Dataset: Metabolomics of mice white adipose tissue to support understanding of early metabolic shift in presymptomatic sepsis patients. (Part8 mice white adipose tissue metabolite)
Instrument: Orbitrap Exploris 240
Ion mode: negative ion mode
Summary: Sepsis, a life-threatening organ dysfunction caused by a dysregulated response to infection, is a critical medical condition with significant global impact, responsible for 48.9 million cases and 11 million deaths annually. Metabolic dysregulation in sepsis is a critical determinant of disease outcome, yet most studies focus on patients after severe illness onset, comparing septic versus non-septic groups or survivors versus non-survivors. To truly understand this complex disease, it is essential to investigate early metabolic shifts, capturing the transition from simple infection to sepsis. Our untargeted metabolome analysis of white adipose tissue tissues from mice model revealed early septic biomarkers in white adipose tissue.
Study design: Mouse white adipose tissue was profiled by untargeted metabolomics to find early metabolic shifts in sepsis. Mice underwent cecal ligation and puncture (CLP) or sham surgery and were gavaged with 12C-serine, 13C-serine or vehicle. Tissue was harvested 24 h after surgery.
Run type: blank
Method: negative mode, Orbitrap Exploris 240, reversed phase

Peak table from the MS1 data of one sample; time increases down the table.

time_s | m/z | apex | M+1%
327 | 222.950 | 2.5e4 | -
328 | 267.848 | 4.4e4 | -
328 | 472.834 | 3.6e4 | -
328 | 157.899 | 9.3e4 | -
328 | 235.858 | 3.1e4 | -
329 | 243.890 | 5.9e4 | -
330 | 168.836 | 9.2e4 | -
330 | 101.934 | 5.2e4 | -
330 | 136.872 | 3.5e4 | -
330 | 134.875 | 2.8e4 | -
331 | 507.164 | 8.4e4 | -
331 | 465.954 | 6.4e4 | -
331 | 317.091 | 6.0e4 | -
331 | 364.053 | 4.6e4 | -
331 | 415.215 | 1.1e5 | -
331 | 299.919 | 1.0e5 | -
331 | 429.977 | 9.1e4 | -
331 | 175.942 | 8.3e4 | -
331 | 189.940 | 8.1e4 | -
331 | 317.054 | 7.9e4 | -
331 | 432.144 | 7.4e4 | -
331 | 141.936 | 7.0e4 | -
331 | 191.020 | 6.3e4 | -
331 | 199.007 | 4.1e4 | -
331 | 201.071 | 4.0e4 | -
331 | 205.035 | 3.9e4 | -
331 | 131.071 | 3.0e4 | -
331 | 327.011 | 2.8e4 | -
332 | 262.018 | 1.1e5 | -
332 | 630.275 | 1.1e5 | -
332 | 185.947 | 1.1e5 | -
332 | 718.230 | 1.1e5 | -
332 | 335.043 | 1.0e5 | -
332 | 684.279 | 9.9e4 | -
332 | 306.028 | 9.8e4 | -
332 | 302.080 | 9.6e4 | -
332 | 309.984 | 8.8e4 | -
332 | 301.988 | 8.6e4 | -
332 | 508.009 | 6.6e4 | -
332 | 295.999 | 6.4e4 | -
332 | 186.934 | 6.3e4 | -
332 | 346.007 | 6.0e4 | -
332 | 581.151 | 5.7e4 | -
332 | 462.165 | 5.2e4 | -
332 | 118.993 | 5.1e4 | -
332 | 142.944 | 4.6e4 | -
332 | 203.074 | 4.3e4 | -
332 | 203.087 | 4.1e4 | -
332 | 344.007 | 4.0e4 | -
332 | 448.010 | 3.9e4 | -
332 | 75.009 | 3.7e4 | -
332 | 271.060 | 3.7e4 | -
332 | 786.217 | 3.4e4 | -
332 | 311.981 | 3.3e4 | -
332 | 161.045 | 3.1e4 | -
332 | 325.065 | 2.7e4 | -
333 | 557.154 | 1.1e5 | -
333 | 325.014 | 1.0e5 | -
333 | 399.172 | 9.5e4 | -
333 | 265.023 | 9.5e4 | -
333 | 316.057 | 9.0e4 | -
333 | 441.167 | 8.6e4 | -
333 | 322.998 | 7.8e4 | -
333 | 442.155 | 7.6e4 | -
333 | 272.048 | 7.0e4 | -
333 | 378.008 | 6.9e4 | -
333 | 316.018 | 6.4e4 | -
333 | 367.027 | 5.0e4 | -
333 | 341.042 | 4.9e4 | -
333 | 241.083 | 4.6e4 | -
333 | 287.088 | 4.0e4 | -
333 | 488.159 | 3.8e4 | -
333 | 264.015 | 3.4e4 | -
333 | 737.039 | 2.7e4 | -
333 | 375.003 | 1.0e5 | -
333 | 334.961 | 1.0e5 | -
333 | 332.964 | 9.8e4 | -
333 | 334.035 | 8.9e4 | -
333 | 638.916 | 8.3e4 | -
333 | 355.076 | 7.4e4 | -
333 | 319.994 | 6.3e4 | -
333 | 626.149 | 6.3e4 | -
333 | 324.006 | 4.6e4 | -
333 | 305.021 | 4.5e4 | -
333 | 474.976 | 4.0e4 | -
333 | 252.997 | 3.8e4 | -
333 | 465.983 | 3.7e4 | -
333 | 453.954 | 3.6e4 | -
333 | 290.045 | 3.6e4 | -
333 | 454.027 | 3.2e4 | -
334 | 185.845 | 1.1e5 | -
334 | 339.838 | 6.3e4 | -
334 | 210.950 | 5.3e4 | -
334 | 531.970 | 4.6e4 | -
334 | 130.875 | 4.0e4 | -
334 | 386.004 | 3.6e4 | -
334 | 609.913 | 3.6e4 | -
334 | 341.835 | 3.4e4 | -
334 | 502.967 | 2.5e4 | -
335 | 134.988 | 1.1e5 | -
335 | 172.830 | 1.0e5 | -
335 | 174.829 | 4.3e4 | -
335 | 179.981 | 3.3e4 | -
335 | 375.977 | 3.3e4 | -
336 | 220.909 | 3.8e4 | -
336 | 218.867 | 2.5e4 | -
337 | 257.819 | 7.3e4 | -
337 | 344.866 | 2.7e4 | -
337 | 218.868 | 2.6e4 | -
341 | 246.965 | 4.7e4 | -
341 | 317.973 | 4.1e4 | -
342 | 145.881 | 3.9e4 | -
342 | 169.907 | 3.3e4 | -
342 | 177.845 | 3.1e4 | -
343 | 197.808 | 1.1e5 | -
343 | 189.870 | 9.9e4 | -
343 | 171.879 | 5.3e4 | -
343 | 275.918 | 4.0e4 | -
343 | 155.909 | 3.2e4 | -
343 | 159.860 | 3.1e4 | -
343 | 211.831 | 2.7e4 | -
343 | 179.842 | 2.6e4 | -
343 | 151.897 | 2.5e4 | -
344 | 195.811 | 9.1e4 | -
344 | 165.844 | 8.9e4 | -
344 | 119.908 | 8.7e4 | -
344 | 143.884 | 6.6e4 | -
344 | 199.805 | 5.8e4 | -
344 | 203.844 | 3.9e4 | -
344 | 99.926 | 2.9e4 | -
344 | 255.822 | 9.5e4 | -
345 | 223.840 | 3.6e4 | -
345 | 215.905 | 2.6e4 | -
347 | 153.913 | 8.7e4 | -
347 | 265.890 | 5.5e4 | -
347 | 158.939 | 2.5e4 | -
347 | 179.936 | 6.3e4 | -
347 | 210.879 | 3.9e4 | -
347 | 512.794 | 3.6e4 | -
347 | 181.907 | 3.0e4 | -
347 | 332.796 | 2.8e4 | -
348 | 466.793 | 3.7e4 | -
349 | 267.848 | 5.0e4 | -
349 | 100.953 | 2.8e4 | -
349 | 511.793 | 1.1e5 | -
349 | 599.717 | 2.5e4 | -
350 | 199.899 | 1.0e5 | -
350 | 163.941 | 8.8e4 | -
350 | 509.797 | 3.0e4 | -
350 | 463.792 | 2.7e4 | -
351 | 247.884 | 3.6e4 | -
352 | 252.829 | 2.9e4 | -
352 | 309.856 | 4.8e4 | -
352 | 500.785 | 3.0e4 | -
353 | 465.787 | 8.7e4 | -
353 | 159.887 | 2.7e4 | -
354 | 656.715 | 9.0e4 | 30
354 | 498.785 | 4.4e4 | -
354 | 611.718 | 3.7e4 | -
354 | 455.758 | 3.5e4 | -
354 | 654.720 | 3.1e4 | -
354 | 453.787 | 7.2e4 | -
354 | 191.932 | 3.3e4 | -
354 | 408.789 | 2.8e4 | -
355 | 224.909 | 2.5e4 | -
358 | 455.787 | 3.2e4 | -
359 | 121.905 | 3.0e4 | -
359 | 283.856 | 9.9e4 | -
360 | 361.999 | 6.1e4 | -
361 | 275.880 | 6.9e4 | -
361 | 285.909 | 4.5e4 | -
361 | 363.996 | 4.1e4 | -
361 | 372.028 | 3.7e4 | -
361 | 141.868 | 6.0e4 | -
362 | 173.876 | 4.2e4 | -
364 | 163.897 | 4.4e4 | -
364 | 244.884 | 3.5e4 | -
364 | 232.859 | 3.4e4 | -
364 | 227.901 | 3.2e4 | -
364 | 228.897 | 3.0e4 | -
364 | 259.816 | 3.0e4 | -
364 | 342.825 | 2.6e4 | -
365 | 285.853 | 5.7e4 | -
366 | 171.012 | 7.7e4 | -
366 | 186.853 | 2.7e4 | -
367 | 346.047 | 2.9e4 | -
368 | 316.801 | 8.5e4 | -
370 | 472.761 | 2.5e4 | -
370 | 159.869 | 6.3e4 | -
370 | 624.707 | 2.5e4 | -
371 | 145.051 | 4.3e4 | -
372 | 174.865 | 4.8e4 | -
372 | 243.033 | 3.7e4 | -
372 | 176.979 | 3.4e4 | -
372 | 227.879 | 3.3e4 | -
372 | 265.851 | 7.8e4 | -
373 | 298.835 | 4.3e4 | -
373 | 248.849 | 2.8e4 | -
374 | 136.872 | 5.0e4 | -
374 | 265.877 | 3.7e4 | -
374 | 340.836 | 3.5e4 | -
374 | 187.842 | 3.1e4 | -
374 | 299.825 | 2.7e4 | -
374 | 271.835 | 2.5e4 | -
374 | 240.855 | 5.7e4 | -
374 | 216.870 | 4.7e4 | -
377 | 158.939 | 2.9e4 | -
377 | 280.825 | 2.6e4 | -
377 | 263.866 | 3.4e4 | -
378 | 301.914 | 6.2e4 | -
378 | 311.943 | 4.6e4 | -
379 | 308.864 | 6.7e4 | -
380 | 519.779 | 2.6e4 | -
381 | 297.827 | 7.6e4 | -
381 | 242.852 | 5.4e4 | -
381 | 178.865 | 3.2e4 | -
382 | 165.019 | 5.9e4 | -
382 | 121.029 | 4.0e4 | -
382 | 277.877 | 3.6e4 | -
383 | 168.876 | 2.5e4 | -
385 | 124.891 | 3.6e4 | -
385 | 88.933 | 2.9e4 | -
385 | 257.857 | 2.5e4 | -
386 | 126.874 | 5.4e4 | -
386 | 157.863 | 4.1e4 | -
386 | 200.859 | 2.6e4 | -
386 | 177.845 | 2.5e4 | -
387 | 102.934 | 5.4e4 | -
387 | 147.947 | 2.5e4 | -
388 | 134.875 | 4.6e4 | -
388 | 218.868 | 3.6e4 | -
388 | 158.939 | 2.7e4 | -
388 | 220.845 | 2.7e4 | -
388 | 199.851 | 2.7e4 | -
388 | 165.894 | 2.6e4 | -
388 | 332.796 | 2.5e4 | -
388 | 213.964 | 9.4e4 | -
389 | 269.975 | 7.6e4 | -
389 | 305.952 | 3.8e4 | -
389 | 179.903 | 3.1e4 | -
390 | 238.858 | 7.7e4 | -
390 | 318.798 | 6.1e4 | -
390 | 191.843 | 3.6e4 | -
390 | 271.972 | 3.4e4 | -
390 | 271.835 | 3.1e4 | -
390 | 159.878 | 2.6e4 | -
390 | 466.748 | 2.5e4 | -
391 | 185.884 | 5.2e4 | -
392 | 257.049 | 5.2e4 | -
392 | 191.855 | 2.5e4 | -
393 | 262.858 | 2.8e4 | -
395 | 185.875 | 9.7e4 | -
395 | 218.817 | 2.5e4 | -
395 | 542.822 | 2.8e4 | -
397 | 128.871 | 3.4e4 | -
397 | 88.933 | 2.7e4 | -
397 | 232.840 | 2.7e4 | -
397 | 242.887 | 9.1e4 | -
397 | 193.857 | 5.6e4 | -
397 | 269.877 | 5.0e4 | -
397 | 195.904 | 4.7e4 | -
397 | 303.926 | 4.6e4 | -
397 | 224.909 | 2.9e4 | -
397 | 466.796 | 2.7e4 | -
398 | 219.951 | 4.7e4 | -
398 | 158.847 | 3.7e4 | -
398 | 274.960 | 3.3e4 | -
398 | 488.778 | 2.6e4 | -
399 | 293.885 | 1.1e5 | -
399 | 102.934 | 5.7e4 | -
399 | 295.882 | 4.5e4 | -
399 | 496.790 | 4.1e4 | -
399 | 265.890 | 3.2e4 | -
399 | 342.825 | 2.6e4 | -
399 | 525.808 | 2.5e4 | -
400 | 193.839 | 5.8e4 | -
400 | 279.866 | 3.9e4 | -
400 | 212.911 | 2.8e4 | -
400 | 222.902 | 2.6e4 | -
401 | 195.855 | 3.3e4 | -
401 | 129.056 | 2.5e4 | -
402 | 124.886 | 2.9e4 | -
403 | 330.827 | 2.9e4 | -
403 | 657.749 | 2.6e4 | -
403 | 191.860 | 4.9e4 | -
404 | 235.858 | 9.8e4 | -
404 | 270.971 | 4.9e4 | -
404 | 159.879 | 2.6e4 | -
405 | 121.030 | 1.1e5 | -
405 | 204.897 | 4.2e4 | -
405 | 214.880 | 3.9e4 | -
405 | 207.012 | 4.6e4 | -
405 | 184.856 | 4.1e4 | -
405 | 365.884 | 2.5e4 | -
406 | 214.867 | 1.0e5 | -
406 | 114.949 | 2.7e4 | -
406 | 220.814 | 2.6e4 | -
406 | 165.894 | 2.5e4 | -
407 | 223.902 | 1.1e5 | -
408 | 168.989 | 6.3e4 | -
408 | 724.703 | 3.5e4 | -
408 | 214.926 | 2.9e4 | -
408 | 159.066 | 2.6e4 | -
408 | 271.874 | 3.3e4 | -
409 | 281.863 | 2.9e4 | -
410 | 175.961 | 2.9e4 | -
410 | 356.984 | 5.1e4 | -
410 | 271.065 | 4.5e4 | -
410 | 161.894 | 3.8e4 | -
410 | 261.864 | 3.1e4 | -
410 | 321.007 | 2.9e4 | -
411 | 367.013 | 8.1e4 | -
411 | 331.036 | 6.2e4 | -
411 | 377.041 | 5.7e4 | -
411 | 143.865 | 3.5e4 | -
411 | 136.984 | 3.5e4 | -
411 | 179.903 | 3.1e4 | -
412 | 236.979 | 9.0e4 | -
412 | 301.914 | 5.4e4 | -
412 | 257.906 | 3.5e4 | -
412 | 195.837 | 2.5e4 | -
413 | 222.985 | 3.5e4 | -
414 | 289.141 | 1.1e5 | -
414 | 243.135 | 5.8e4 | -
415 | 230.843 | 9.8e4 | -
415 | 187.842 | 3.5e4 | -
415 | 252.881 | 3.0e4 | -
416 | 505.801 | 3.5e4 | -
416 | 134.047 | 3.4e4 | -
416 | 175.942 | 2.9e4 | -
416 | 212.864 | 2.7e4 | -
416 | 151.884 | 5.7e4 | -
416 | 199.887 | 4.4e4 | -
416 | 131.071 | 2.5e4 | -
417 | 134.914 | 2.8e4 | -
418 | 333.178 | 3.2e4 | -
418 | 102.934 | 5.0e4 | -
418 | 152.978 | 4.7e4 | -
420 | 280.952 | 8.7e4 | -
420 | 223.901 | 7.8e4 | -
420 | 171.066 | 6.3e4 | -
420 | 102.934 | 5.9e4 | -
420 | 204.018 | 2.7e4 | -
420 | 266.896 | 2.6e4 | -
420 | 362.941 | 2.5e4 | -
420 | 208.977 | 2.5e4 | -
421 | 199.043 | 6.1e4 | -
421 | 210.867 | 5.9e4 | -
421 | 250.884 | 4.6e4 | -
421 | 176.979 | 3.3e4 | -
421 | 378.845 | 2.6e4 | -
421 | 180.989 | 9.3e4 | -
421 | 261.900 | 2.9e4 | -
421 | 149.004 | 2.6e4 | -
422 | 209.923 | 4.4e4 | -
422 | 206.855 | 3.7e4 | -
422 | 186.853 | 2.8e4 | -
423 | 121.923 | 2.5e4 | -
423 | 334.036 | 7.4e4 | -
423 | 324.007 | 6.4e4 | -
423 | 586.818 | 2.8e4 | -
423 | 172.894 | 2.5e4 | -
424 | 204.974 | 3.0e4 | -
424 | 130.984 | 2.8e4 | -
425 | 223.901 | 7.3e4 | -
425 | 182.989 | 7.3e4 | -
425 | 285.080 | 6.1e4 | -
425 | 604.792 | 3.0e4 | -
425 | 94.917 | 2.8e4 | -
425 | 165.894 | 2.6e4 | -
425 | 330.827 | 2.6e4 | -
425 | 212.921 | 2.9e4 | -
425 | 237.873 | 2.8e4 | -
425 | 190.933 | 2.7e4 | -
427 | 261.134 | 8.5e4 | -
427 | 394.818 | 4.3e4 | -
427 | 191.932 | 3.8e4 | -
427 | 302.874 | 3.1e4 | -
427 | 489.825 | 2.7e4 | -
427 | 154.974 | 3.8e4 | -
427 | 178.904 | 3.5e4 | -
427 | 608.736 | 3.2e4 | -
427 | 173.909 | 2.6e4 | -
428 | 102.934 | 6.1e4 | -
428 | 209.919 | 3.7e4 | -
428 | 318.872 | 3.1e4 | -
428 | 466.747 | 2.9e4 | -
428 | 296.877 | 2.5e4 | -
429 | 223.901 | 8.1e4 | -
429 | 204.018 | 3.0e4 | -
429 | 195.874 | 8.1e4 | -
429 | 591.762 | 2.7e4 | -
429 | 213.015 | 2.7e4 | -
431 | 147.947 | 3.8e4 | -
431 | 86.947 | 2.9e4 | -
431 | 114.949 | 2.5e4 | -
431 | 217.872 | 2.5e4 | -
431 | 121.905 | 5.2e4 | -
431 | 165.894 | 2.7e4 | -
431 | 416.041 | 2.6e4 | -
